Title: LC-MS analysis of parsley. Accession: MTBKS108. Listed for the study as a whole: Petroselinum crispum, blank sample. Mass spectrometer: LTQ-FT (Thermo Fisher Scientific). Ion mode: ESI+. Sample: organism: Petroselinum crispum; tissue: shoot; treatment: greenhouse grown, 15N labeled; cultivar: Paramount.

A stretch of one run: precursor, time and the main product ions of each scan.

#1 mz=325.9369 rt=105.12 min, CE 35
307.3209 [5]
305.0820 [10]
284.9169 [11]
270.1651 [7]
269.1465 [100]
268.1051 [23]

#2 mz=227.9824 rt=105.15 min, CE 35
186.8265 [100]

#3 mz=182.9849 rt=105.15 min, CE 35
141.8993 [100]

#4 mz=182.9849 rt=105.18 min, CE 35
141.8721 [100]

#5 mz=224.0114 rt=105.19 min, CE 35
182.9384 [100]

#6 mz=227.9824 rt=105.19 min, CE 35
209.9824 [6]
207.2139 [14]
200.1132 [6]
186.8881 [100]

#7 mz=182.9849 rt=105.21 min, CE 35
141.8457 [100]

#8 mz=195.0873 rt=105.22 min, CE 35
153.9515 [4]
138.0402 [100]

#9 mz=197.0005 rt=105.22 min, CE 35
155.9039 [100]
138.9998 [5]

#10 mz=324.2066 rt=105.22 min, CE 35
268.2250 [100]

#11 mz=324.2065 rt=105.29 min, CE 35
268.1355 [100]

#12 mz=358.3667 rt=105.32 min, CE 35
341.3400 [4]
340.3536 [100]
316.8082 [15]

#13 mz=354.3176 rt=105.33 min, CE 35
335.9587 [8]
333.2042 [4]
330.9106 [30]
313.1583 [100]
295.1773 [7]
194.0898 [9]

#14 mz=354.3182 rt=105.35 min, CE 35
344.9929 [4]
335.9692 [9]
331.0320 [32]
326.2598 [8]
313.1343 [100]
295.0523 [6]
194.0911 [11]

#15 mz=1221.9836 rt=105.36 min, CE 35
1090.9353 [23]
1089.9142 [100]
990.9867 [11]
990.0396 [63]
978.9969 [10]
978.0009 [25]
890.1754 [12]
878.0458 [22]
778.1559 [7]
765.9635 [7]

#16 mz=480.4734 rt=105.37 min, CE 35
465.9661 [24]
463.1305 [29]
462.2028 [90]
438.7625 [34]
435.7617 [42]
434.7632 [40]
422.1302 [19]
420.8638 [54]
389.9076 [100]
375.9079 [26]

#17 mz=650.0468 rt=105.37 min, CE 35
636.6675 [84]
635.4416 [98]
629.3867 [41]
627.4828 [33]
622.7288 [72]
608.6720 [54]
606.7160 [100]
605.2260 [32]
584.7829 [44]
495.2098 [32]

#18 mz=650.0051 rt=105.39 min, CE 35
632.8784 [61]
631.7143 [40]
605.7690 [100]
596.8474 [37]
593.4006 [40]
591.4071 [47]
585.9654 [38]
576.7983 [40]
575.0320 [54]
564.2361 [48]

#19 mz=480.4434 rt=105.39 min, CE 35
464.9277 [37]
462.2674 [73]
451.3689 [22]
439.4755 [23]
435.8687 [48]
434.8568 [40]
420.8471 [49]
390.8914 [29]
389.7507 [100]
375.9201 [33]

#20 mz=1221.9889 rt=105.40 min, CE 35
1091.1432 [20]
1089.9972 [100]
990.0249 [70]
977.9951 [23]
890.0397 [18]
877.9825 [14]
866.0934 [5]
778.1184 [9]
766.1644 [7]

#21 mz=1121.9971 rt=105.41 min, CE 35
991.0648 [13]
990.0364 [100]
969.9481 [5]
891.0624 [5]
889.9652 [32]
878.0854 [27]
778.8522 [5]
778.0765 [11]
766.0367 [6]
678.1979 [6]

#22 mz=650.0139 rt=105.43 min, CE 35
632.2975 [51]
631.4205 [95]
615.2278 [80]
613.0524 [38]
603.9891 [100]
591.3538 [37]
581.8954 [58]
568.2252 [45]
563.2866 [76]
343.1860 [40]

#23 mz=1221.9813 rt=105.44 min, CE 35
1202.1198 [16]
1089.9524 [100]
991.0671 [14]
990.2493 [18]
978.8220 [9]
977.8977 [33]
890.9656 [13]
879.3971 [14]
777.8135 [29]
757.9671 [7]
